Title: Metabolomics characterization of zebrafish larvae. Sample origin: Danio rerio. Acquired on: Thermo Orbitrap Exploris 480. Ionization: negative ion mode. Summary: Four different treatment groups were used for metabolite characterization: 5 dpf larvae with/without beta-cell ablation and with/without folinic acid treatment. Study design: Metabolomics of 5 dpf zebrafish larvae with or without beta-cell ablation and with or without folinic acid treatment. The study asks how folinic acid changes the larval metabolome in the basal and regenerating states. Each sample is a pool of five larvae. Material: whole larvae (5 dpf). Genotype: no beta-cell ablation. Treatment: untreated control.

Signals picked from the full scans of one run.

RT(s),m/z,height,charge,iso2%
11,126.965,5.2e5,-,-
11,147.959,1.6e5,-,-
17,93.021,6.1e4,-,-
19,126.965,4.0e5,-,-
23,126.965,4.3e5,-,-
27,126.965,4.1e5,-,-
30,126.965,5.3e5,-,-
31,120.032,2.0e5,-,-
31,147.959,1.7e5,-,-
31,202.069,6.5e4,-,-
31,93.021,6.2e4,-,-
36,126.965,4.3e5,-,-
36,93.021,6.7e4,-,-
39,126.965,3.4e5,-,-
41,147.959,1.3e5,-,-
43,93.021,7.2e4,-,-
45,202.069,5.3e4,-,-
46,93.021,8.5e4,-,-
51,126.965,5.0e5,-,-
51,93.021,8.3e4,-,-
56,93.021,8.5e4,-,-
62,117.020,1.1e5,-,-
65,227.072,7.7e4,-,-
65,240.871,4.4e5,-,-
65,238.870,3.2e5,-,-
65,121.030,3.2e5,-,-
65,237.871,2.9e5,-,-
65,234.872,2.7e5,-,-
65,239.871,1.8e5,-,-
65,242.873,1.5e5,-,-
65,236.870,1.5e5,-,-
65,153.869,1.4e5,-,-
65,157.123,8.6e4,-,-
65,243.067,7.1e4,-,-
65,115.076,7.1e4,-,-
65,87.045,6.7e4,-,-
65,171.139,6.2e4,-,-
65,143.108,6.1e4,-,-
65,241.217,5.9e4,-,-
65,280.785,5.6e4,-,-
65,205.160,5.4e4,-,-
65,261.819,5.4e4,-,-
65,180.957,5.4e4,-,-
66,265.075,4.3e5,1,-
66,641.091,3.7e5,-,-
66,112.986,2.9e5,-,-
66,272.883,2.5e5,-,-
66,294.831,2.5e5,1,12
66,227.202,1.9e5,1,-
66,114.934,1.9e5,-,-
66,132.868,1.4e5,-,-
66,262.819,1.2e5,-,-
66,134.865,1.0e5,-,-
66,253.217,1.0e5,-,-
66,105.019,9.7e4,-,-
66,119.017,8.0e4,-,-
66,199.170,7.6e4,-,-
66,85.030,7.0e4,-,-
66,350.861,6.4e4,-,-
66,336.878,6.0e4,-,-
66,304.034,5.7e4,-,-
67,179.038,1.8e5,-,-
67,91.004,1.2e5,-,-
67,260.818,9.8e4,-,-
67,159.939,9.7e4,-,-
67,118.927,9.6e4,-,-
67,132.900,9.0e4,-,-
67,96.009,6.1e4,-,-
68,118.918,9.0e4,-,-
68,136.863,6.0e4,-,-
68,161.914,5.7e4,-,-
68,174.887,5.2e4,-,-
68,156.001,5.2e4,-,-
69,167.837,5.6e5,-,-
69,338.795,5.5e5,-,-
69,140.986,5.5e5,-,-
69,337.796,5.2e5,-,-
69,334.798,4.2e5,1,68
69,339.796,3.8e5,-,-
69,112.986,3.7e5,1,-
69,171.832,3.5e5,-,-
69,160.935,2.8e5,-,-
69,382.843,2.1e5,-,-
69,144.923,2.1e5,-,-
69,165.023,1.8e5,-,-
69,380.842,1.5e5,-,-
69,93.009,1.4e5,-,-
69,381.843,1.3e5,-,-
69,376.844,1.3e5,-,-
69,279.233,8.5e4,-,-
69,450.869,8.3e4,-,-
69,118.927,8.0e4,-,-
69,180.860,6.3e4,-,-
69,447.870,6.1e4,-,-
69,258.818,5.6e4,-,-
69,244.985,5.1e4,-,-
69,444.871,5.1e4,-,-
70,173.829,9.3e4,-,-
70,238.913,9.0e4,-,-
70,137.892,7.1e4,-,-
70,316.890,5.4e4,-,-
71,182.989,2.5e5,-,-
71,123.902,7.4e4,-,-
71,213.880,5.5e4,-,-
71,236.953,4.4e5,-,-
71,304.979,7.3e4,-,-
71,218.963,5.5e4,-,-
73,115.040,6.2e4,-,-
73,99.023,5.4e4,-,-
74,85.004,3.8e5,-,-
74,112.986,3.6e5,-,-
75,379.843,1.4e5,-,-
75,187.024,1.0e5,-,-
76,378.842,8.5e4,-,-
76,384.845,7.9e4,-,-
76,103.015,5.5e4,-,-
77,95.025,2.1e5,-,-
78,88.004,3.9e5,-,-
78,100.934,2.2e5,-,-
80,202.090,5.6e4,-,-
82,130.957,1.1e5,-,-
83,112.986,3.9e5,-,-
83,242.986,5.6e4,-,-
84,192.911,7.7e4,-,-
84,118.927,6.2e4,-,-
85,93.010,5.5e5,-,-
85,79.030,4.8e5,-,-
85,202.091,5.6e4,-,-
86,104.025,3.4e5,-,-
87,109.986,1.1e5,-,-
87,174.982,6.9e4,-,-
88,103.015,5.4e4,-,-
89,118.927,6.0e4,-,-
89,94.005,6.0e4,-,-
89,103.044,5.3e4,-,-
90,117.929,2.3e5,-,-
91,100.934,2.1e5,-,-
92,195.906,2.1e5,-,-
95,140.986,4.6e5,-,-
95,117.929,2.9e5,-,-
95,208.935,2.5e5,-,-
95,100.934,2.2e5,-,-
95,202.965,1.3e5,-,-
95,293.176,1.0e5,-,-
95,241.031,8.5e4,-,-
95,188.952,7.5e4,-,-
95,229.069,7.4e4,-,-
95,118.927,6.9e4,-,-
95,328.045,6.6e4,-,-
95,115.040,6.2e4,-,-
95,115.004,5.5e4,-,-
95,92.928,6.9e4,-,-
95,237.953,6.2e4,-,-
95,279.039,5.2e4,-,-
96,88.004,4.2e5,1,-
97,202.066,6.3e4,-,-
98,160.999,1.1e5,-,-
98,173.004,1.7e5,-,-
98,103.015,7.1e4,-,-
99,196.903,7.3e4,-,-
99,149.994,5.1e4,-,-
101,162.982,5.5e4,-,-
101,175.001,7.2e4,-,-
102,210.932,9.9e4,-,-
102,145.973,7.8e4,-,-
103,102.010,1.8e5,-,-
103,202.091,5.6e4,-,-
104,171.027,1.7e5,-,-
104,232.925,1.4e5,-,-
104,248.060,6.8e4,-,-
105,666.086,1.3e5,-,-
106,251.969,1.0e5,-,-
106,253.218,6.4e4,-,-
106,153.869,6.3e4,-,-
107,666.058,2.4e5,-,-
107,94.005,8.8e4,-,-
107,80.002,6.8e4,-,-
107,111.020,6.7e4,-,-
107,416.995,5.4e5,-,-
107,140.986,5.3e5,-,-
107,463.050,4.5e5,-,-
107,344.040,1.2e5,-,-
108,440.070,5.6e5,1,-
108,426.055,2.7e5,-,-
108,179.883,2.0e5,-,-
108,180.046,1.7e5,-,-
108,337.075,1.4e5,-,-
108,98.949,1.3e5,-,-
108,468.101,1.1e5,-,-
108,79.958,1.1e5,-,-
108,119.017,5.8e4,-,-
109,210.064,3.0e5,-,-
109,279.164,2.2e5,-,-
109,321.211,2.6e5,-,-
109,268.147,1.4e5,-,-
109,203.559,1.0e5,-,-
110,591.340,1.6e5,-,-
110,109.986,1.5e5,-,-
110,215.038,1.3e5,-,-
110,294.066,1.0e5,-,-
